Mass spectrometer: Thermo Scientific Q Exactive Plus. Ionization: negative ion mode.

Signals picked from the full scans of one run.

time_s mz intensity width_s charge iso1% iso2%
521 273.1714 2.2e5 4 1 15 -
521 677.2838 1.8e5 3 1 44 11
521 347.1619 1.7e5 4 1 17 -
521 815.4167 1.2e5 5 1 40 12
521 364.1608 9.8e4 5 2 45 -
521 411.2395 9.3e4 4 1 24 -
521 241.1086 8.0e4 8 1 13 -
521 1045.6068 2.2e5 6 1 48 18
521 254.1040 1.0e5 4 - - -
522 271.1921 2.0e5 3 1 17 -
522 200.1296 9.9e4 4 - - -
522 699.3539 7.3e5 3 1 39 -
522 397.2237 1.1e5 3 1 24 -
522 489.1621 1.0e5 4 1 25 -
522 266.6069 1.0e5 10 - - -
522 361.2237 8.7e4 4 1 23 -
523 317.1151 1.5e5 3 1 18 -
524 425.0189 1.9e5 4 1 16 -
524 185.1186 1.7e5 5 1 12 -
525 155.1080 5.8e5 3 1 9 -
525 466.2351 1.5e5 3 1 31 -
525 380.1467 6.2e5 3 1 19 3
525 375.0660 1.9e5 6 1 21 -
525 385.1389 1.4e5 3 1 18 -
525 1092.6247 9.6e4 3 1 44 18
525 402.1675 9.0e4 3 1 20 -
526 288.1278 2.7e5 3 1 16 -
526 999.5993 2.3e5 3 1 56 18
526 429.1956 2.1e5 3 1 21 -
526 349.0503 8.5e4 4 1 19 -
526 637.2886 8.0e4 20 - - -
527 512.2693 2.0e5 3 1 34 -
527 605.2987 1.7e5 4 1 38 8
527 466.2927 9.5e4 3 1 32 -
527 559.2165 8.5e4 3 1 26 -
527 594.2419 8.5e4 8 - - -
528 459.1700 5.3e5 4 1 24 -
528 229.0815 1.7e5 4 2 26 -
528 426.1962 1.4e5 5 1 26 -
528 1089.6138 1.7e5 6 - - -
529 445.1907 2.1e5 4 1 25 -
529 493.2085 1.6e5 3 1 28 -
529 296.6174 8.5e5 8 2 26 -
529 352.1770 1.0e5 3 1 17 -
529 344.1574 8.4e4 4 2 40 -
530 473.2033 3.5e5 3 1 24 -
530 257.1300 9.4e5 4 1 15 -
530 514.2849 7.9e5 3 1 30 4
530 331.1304 6.9e5 3 1 18 2
530 255.1143 3.6e5 3 - - -
530 443.1567 1.6e5 3 1 25 -
530 221.0798 1.6e5 4 1 10 -
530 301.1198 9.8e4 4 - - -
531 256.1194 2.5e5 4 1 11 -
531 1090.6174 8.8e4 6 1 38 -
531 765.3583 1.4e5 5 1 40 14
532 1119.6615 9.3e5 3 1 57 20
532 519.2090 5.7e5 3 1 23 5
532 443.1751 5.0e5 3 1 22 -
532 189.8584 1.9e5 84 - - -
533 1043.6277 1.9e5 3 1 48 15
533 319.1306 1.1e5 3 1 19 -
533 383.1541 1.6e5 4 1 19 -
534 315.1360 1.7e5 5 - - -
534 200.1297 1.5e5 3 1 10 -
534 361.1302 1.2e5 3 1 18 -
534 359.1719 2.2e5 6 1 18 -
535 197.0824 2.3e5 4 1 11 -
535 146.9662 5.9e5 6 - - -
535 287.0568 1.9e5 3 1 14 -
535 153.0924 1.1e5 4 - - -
535 377.0814 1.0e5 4 1 21 -
535 361.2239 8.5e4 4 1 22 -
536 459.1702 1.3e5 3 1 23 -
536 533.1885 9.3e4 3 1 26 -
537 271.1557 1.0e5 5 1 16 -
537 319.1668 1.0e5 6 1 19 -
537 605.2990 1.1e5 3 1 37 -
537 179.0353 8.6e4 5 - - -
538 380.9928 1.7e5 4 1 20 -
538 1133.6414 1.6e5 6 1 59 -
538 1163.6886 8.1e5 3 1 56 21
538 411.0033 1.1e5 3 1 19 -
539 229.1085 3.2e5 4 1 13 -
539 514.2851 1.8e5 5 1 30 -
539 1087.6348 1.7e5 3 1 55 20
539 487.2379 9.8e4 3 1 25 -
539 411.2395 1.0e5 4 1 27 -
539 675.2680 8.0e4 3 1 37 -
540 373.1298 1.2e5 3 1 22 -
540 333.1462 3.3e5 3 1 18 -
540 288.6104 2.2e5 7 2 40 -
540 313.1200 1.8e5 3 1 18 -
540 576.2313 1.7e5 7 1 30 8
541 517.2297 3.3e5 3 1 23 5
541 1177.6684 1.2e5 6 - - -
542 380.1468 6.8e5 4 1 18 3
542 319.1306 8.3e4 3 1 16 -
542 231.1605 2.3e5 3 1 13 -
542 256.1190 1.7e5 9 1 11 -
542 385.1387 1.4e5 4 1 22 -
542 501.2172 1.4e5 3 1 25 -
542 402.1674 9.8e4 3 1 19 -
543 453.0866 3.1e5 3 1 23 -
543 487.1827 1.7e5 3 1 21 -
543 245.1399 1.7e5 3 1 16 -
543 347.2444 8.1e4 4 1 20 -
543 377.0706 9.8e4 4 1 20 -
544 563.2353 7.6e5 3 1 27 6
544 447.2065 1.7e5 4 1 24 -
544 439.0711 1.3e5 4 1 20 -
544 187.8614 3.1e5 85 - - -
544 288.6200 2.8e5 9 - - -
545 266.6070 1.6e5 10 - - -
545 357.1019 7.5e5 3 1 17 4
545 1131.6622 1.4e5 3 1 57 21
546 255.1144 6.8e5 3 - - -
546 701.3697 4.2e5 4 1 39 12
546 299.1043 9.6e4 4 1 15 -
547 331.1306 2.1e5 4 1 17 -
547 577.2145 8.4e4 7 1 28 -
548 331.1196 1.3e5 3 1 19 -
548 530.2799 1.2e5 3 1 30 -
549 360.1856 3.4e5 3 1 18 5
549 487.2380 1.2e5 3 1 25 -
549 637.2887 1.9e5 5 1 36 8
549 317.1149 1.4e5 4 1 18 -
550 429.1957 4.5e5 4 1 22 4
550 453.2863 1.5e5 3 1 27 -
550 631.2784 9.0e4 3 1 31 -
550 407.2807 8.8e4 3 1 31 -
550 267.1243 7.0e5 5 1 13 -
550 443.1751 2.6e5 4 1 22 -
550 364.1607 2.4e5 3 2 38 -
551 231.1606 3.8e5 4 1 12 -
551 514.2850 3.1e5 3 1 30 5
551 466.2928 1.8e5 6 1 27 -
551 696.3080 1.2e5 5 1 46 10
551 1175.6890 1.1e5 3 1 62 21
551 223.1344 9.4e4 4 1 15 -
552 253.0511 8.1e5 4 1 15 -
552 561.2558 2.8e5 3 1 26 -
552 398.1647 2.5e5 5 1 20 4
552 159.1029 1.1e5 5 - - -
553 146.9662 6.3e5 13 - - -
554 503.2804 5.3e5 3 1 28 3
554 281.1035 4.3e5 3 1 13 -
554 238.1089 2.0e5 4 1 12 -
554 531.2090 1.5e5 3 1 29 -
554 101.9810 1.1e5 46 - - -
554 624.2515 1.0e5 3 1 30 -
555 607.2615 8.6e5 3 1 30 7
555 129.9759 9.0e4 118 - - -
555 464.0996 1.0e5 4 1 25 -
555 350.0131 1.0e5 6 - - -
555 365.1684 8.9e4 3 2 40 -
556 445.1907 4.7e5 3 1 25 -
556 427.1800 4.5e5 3 1 22 -
556 727.3768 1.8e5 10 1 33 9
556 162.8394 1.1e5 46 - - -
556 193.0907 1.2e5 5 - - -
557 431.2114 8.7e5 3 1 21 4
557 345.1463 9.7e4 4 1 20 -
558 364.1409 4.3e5 4 1 19 -
558 347.1506 3.2e5 4 1 18 -
558 386.1616 1.3e5 4 1 24 -
558 345.2287 1.1e5 21 1 20 -
558 453.0867 9.4e4 7 1 23 -
558 500.2696 2.6e5 3 1 27 -
558 619.3145 1.7e5 4 1 37 -
558 317.1974 1.5e5 4 1 16 -
560 542.2438 5.3e5 3 1 30 -
560 269.1764 3.0e5 4 1 17 -
561 585.2351 1.6e5 5 1 34 5
561 529.3393 9.4e4 4 1 32 -
561 425.0192 3.7e5 5 1 18 4
561 355.1769 8.2e4 7 1 17 -
562 605.2824 2.4e5 3 1 30 8
562 160.8423 1.2e5 49 - - -
563 146.9662 5.7e5 4 - - -
563 514.2852 4.0e5 3 1 29 4
563 450.2538 1.4e5 4 1 23 -
563 285.0410 1.5e5 3 1 17 -
563 411.1854 1.8e5 4 1 27 -
563 231.1606 1.0e5 4 1 14 -
564 651.2876 9.2e5 3 - - -
564 146.9661 6.1e5 5 - - -
564 637.2888 1.9e5 3 1 37 7
564 587.2885 1.5e5 3 1 34 -
564 575.2353 1.2e5 4 1 33 -
564 668.2780 9.7e4 4 1 30 -
564 619.3143 2.0e5 4 1 44 -
565 358.1700 1.2e5 3 - - -
566 315.1278 4.1e5 27 - - -
566 445.1908 2.9e5 3 1 21 -
567 234.1139 1.6e5 3 1 15 -
567 565.3224 1.0e5 4 1 23 -
567 315.6294 1.5e5 27 - - -
567 413.1490 8.8e4 3 - - -
567 665.2675 8.6e4 7 - - -
